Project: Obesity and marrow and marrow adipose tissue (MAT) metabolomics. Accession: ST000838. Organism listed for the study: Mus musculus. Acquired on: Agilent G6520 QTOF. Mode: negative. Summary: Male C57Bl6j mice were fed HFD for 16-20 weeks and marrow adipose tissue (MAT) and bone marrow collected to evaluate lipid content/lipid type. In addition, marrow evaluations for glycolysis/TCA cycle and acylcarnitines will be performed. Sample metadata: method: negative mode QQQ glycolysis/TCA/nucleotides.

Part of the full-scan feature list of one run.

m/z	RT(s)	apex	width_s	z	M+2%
227.202	1851	8.0e2	42	-	-
327.016	1852	1.1e3	26	-	-
274.052	1854	1.1e3	37	-	-
249.978	1854	8.5e2	7	-	-
312.907	1857	1.1e3	58	-	-
489.278	1873	1.0e3	91	-	-
346.878	1885	7.9e2	40	-	-
345.091	1887	1.2e3	53	-	-
227.200	1887	8.2e2	27	-	-
176.045	1892	8.0e2	62	-	-
370.870	1894	9.2e2	78	-	-
59.014	1899	1.1e3	9	-	-
268.901	1902	1.3e3	161	-	-
312.907	1902	1.2e3	87	-	-
253.217	1902	8.9e2	62	-	-
249.975	1905	1.2e3	37	-	-
258.922	1907	1.5e3	32	-	-
209.935	1908	8.5e2	108	-	-
253.216	1914	8.1e2	10	-	-
274.054	1916	1.2e3	46	-	-
227.202	1924	8.9e2	49	-	-
134.894	1935	1.3e3	93	-	-
289.908	1936	8.1e2	44	-	-
370.870	1937	1.0e3	69	-	-
311.171	1940	9.5e2	51	-	-
339.035	1947	1.4e3	182	-	-
346.880	1949	8.5e2	20	-	-
396.865	1952	8.3e2	80	-	-
421.227	1956	1.8e3	4	-	-
253.218	1956	1.1e3	94	-	-
325.185	1956	1.0e3	8	-	-
311.167	1956	9.8e2	8	-	-
258.922	1959	1.4e3	65	-	-
176.045	1959	1.0e3	71	-	-
327.018	1961	1.1e3	97	-	-
279.236	1962	1.7e3	10	-	-
329.089	1975	8.8e2	14	-	-
197.808	1978	1.1e3	113	-	-
487.284	1979	1.2e3	20	-	-
270.900	1979	8.1e2	27	-	-
249.115	1980	8.3e2	20	-	-
59.014	1984	9.4e2	9	-	-
461.270	1987	9.1e2	45	-	-
227.202	1989	1.0e3	93	-	-
370.870	1992	9.2e2	46	-	-
209.934	1994	7.9e2	65	-	-
346.878	1997	9.1e2	64	-	-
253.218	2001	9.9e2	39	-	-
289.910	2006	8.6e2	27	-	-
327.016	2008	1.0e3	19	-	-
249.114	2014	8.7e2	31	-	-
209.934	2016	8.2e2	41	-	-
487.280	2018	9.9e2	93	-	-
289.910	2026	8.0e2	23	-	-
346.877	2028	8.0e2	35	-	-
253.216	2039	1.0e3	24	-	-
176.044	2042	1.1e3	34	-	-
370.869	2048	7.9e2	21	-	-
345.087	2049	9.2e2	15	-	-
249.113	2056	9.3e2	13	-	-
327.013	2065	9.3e2	7	-	-
312.906	2068	1.2e3	116	-	-
366.885	2070	1.0e3	9	-	-
176.045	2076	8.3e2	37	-	-
